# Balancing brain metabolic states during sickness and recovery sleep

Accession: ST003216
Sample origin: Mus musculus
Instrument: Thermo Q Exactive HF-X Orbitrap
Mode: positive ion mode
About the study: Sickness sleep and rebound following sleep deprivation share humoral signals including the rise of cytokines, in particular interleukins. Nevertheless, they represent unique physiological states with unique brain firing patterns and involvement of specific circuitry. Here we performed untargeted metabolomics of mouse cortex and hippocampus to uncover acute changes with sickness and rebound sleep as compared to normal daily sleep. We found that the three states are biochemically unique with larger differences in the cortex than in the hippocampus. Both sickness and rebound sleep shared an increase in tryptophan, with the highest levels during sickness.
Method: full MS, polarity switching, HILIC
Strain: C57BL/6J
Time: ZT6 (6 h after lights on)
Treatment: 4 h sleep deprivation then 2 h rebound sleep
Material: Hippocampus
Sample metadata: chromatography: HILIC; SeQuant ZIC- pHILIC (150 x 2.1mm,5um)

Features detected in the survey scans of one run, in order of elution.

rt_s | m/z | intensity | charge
456 | 143.0814 | 1.2e6 | -
456 | 123.0438 | 5.7e5 | -
457 | 124.0868 | 4.2e6 | -
457 | 145.0994 | 1.7e6 | -
457 | 163.1179 | 5.4e5 | -
457 | 247.1285 | 5.2e5 | -
457 | 212.1047 | 3.7e5 | -
457 | 306.0804 | 3.5e5 | -
457 | 158.0924 | 3.0e5 | -
459 | 180.0865 | 1.5e6 | -
459 | 445.1193 | 1.0e6 | -
459 | 127.0389 | 5.7e5 | -
459 | 145.0495 | 4.9e5 | -
460 | 162.0957 | 4.5e6 | 1
460 | 198.0971 | 1.8e6 | -
460 | 85.0283 | 9.9e5 | -
460 | 162.1236 | 7.9e5 | -
460 | 350.1206 | 4.0e5 | -
460 | 139.1116 | 3.8e5 | -
460 | 133.0607 | 3.7e5 | -
460 | 190.0820 | 2.7e5 | -
461 | 162.7141 | 5.1e5 | -
461 | 161.5137 | 4.3e5 | -
461 | 182.0607 | 3.7e5 | -
461 | 108.0807 | 3.4e5 | -
461 | 117.0909 | 3.2e5 | -
462 | 224.1278 | 2.6e6 | -
462 | 102.0913 | 2.4e6 | -
462 | 121.0558 | 1.6e6 | -
462 | 103.0389 | 1.4e6 | -
462 | 428.1309 | 1.2e6 | -
462 | 275.1345 | 1.0e6 | -
462 | 315.1578 | 8.7e5 | -
462 | 212.0685 | 8.3e5 | -
462 | 430.1375 | 6.6e5 | -
462 | 140.0106 | 5.7e5 | -
462 | 215.0941 | 5.7e5 | -
462 | 219.1337 | 5.5e5 | -
462 | 325.0345 | 4.3e5 | -
462 | 183.0781 | 3.9e5 | -
462 | 137.0597 | 3.3e5 | -
462 | 395.1753 | 3.0e5 | -
463 | 123.0439 | 5.6e6 | 1
463 | 125.0507 | 3.3e6 | -
463 | 127.0759 | 2.4e6 | -
463 | 98.9841 | 2.1e6 | -
463 | 134.0811 | 1.3e6 | -
463 | 269.0392 | 1.3e6 | -
463 | 438.1580 | 1.2e6 | -
463 | 166.0579 | 1.2e6 | -
463 | 97.0558 | 6.6e5 | -
463 | 192.1295 | 4.8e5 | -
464 | 91.0542 | 2.2e6 | 1
464 | 162.1174 | 2.1e6 | -
464 | 149.0507 | 1.4e6 | -
464 | 162.1050 | 1.2e6 | -
464 | 101.0692 | 1.0e6 | -
464 | 373.1814 | 5.6e5 | -
464 | 383.2089 | 3.6e5 | -
464 | 223.1075 | 2.9e5 | -
465 | 191.1049 | 4.4e6 | -
465 | 144.0655 | 4.1e6 | 1
465 | 122.0812 | 3.8e6 | -
465 | 119.0491 | 2.4e6 | 1
465 | 147.0439 | 2.3e6 | 1
465 | 156.0742 | 2.2e6 | -
465 | 202.1799 | 1.4e6 | -
465 | 213.0947 | 1.1e6 | -
465 | 95.0491 | 1.0e6 | -
465 | 93.0609 | 8.4e5 | -
465 | 144.0962 | 6.1e5 | -
465 | 393.1683 | 5.9e5 | -
465 | 121.0647 | 5.9e5 | -
465 | 139.0857 | 5.7e5 | -
465 | 115.0865 | 5.7e5 | -
465 | 403.1956 | 5.4e5 | -
465 | 173.0208 | 4.8e5 | -
465 | 194.1125 | 4.5e5 | -
465 | 162.0877 | 3.5e5 | -
465 | 365.1611 | 3.1e5 | -
465 | 162.0895 | 2.9e5 | -
465 | 257.1491 | 2.7e5 | -
466 | 130.0675 | 4.8e6 | -
466 | 172.1694 | 1.7e6 | -
466 | 98.0776 | 1.2e6 | -
466 | 118.0650 | 7.1e5 | -
468 | 87.0440 | 3.2e5 | -
469 | 276.1437 | 2.9e6 | 1
469 | 134.1175 | 6.6e5 | -
469 | 279.1183 | 3.6e5 | -
469 | 149.0262 | 2.7e5 | -
470 | 166.0532 | 3.3e6 | 1
470 | 344.0905 | 4.4e5 | -
471 | 172.0669 | 4.4e6 | -
472 | 176.9711 | 2.1e6 | -
472 | 175.1076 | 1.3e6 | -
472 | 144.1019 | 4.8e5 | -
472 | 391.9599 | 3.0e5 | -
473 | 135.1014 | 3.0e6 | -
473 | 145.0996 | 1.7e6 | -
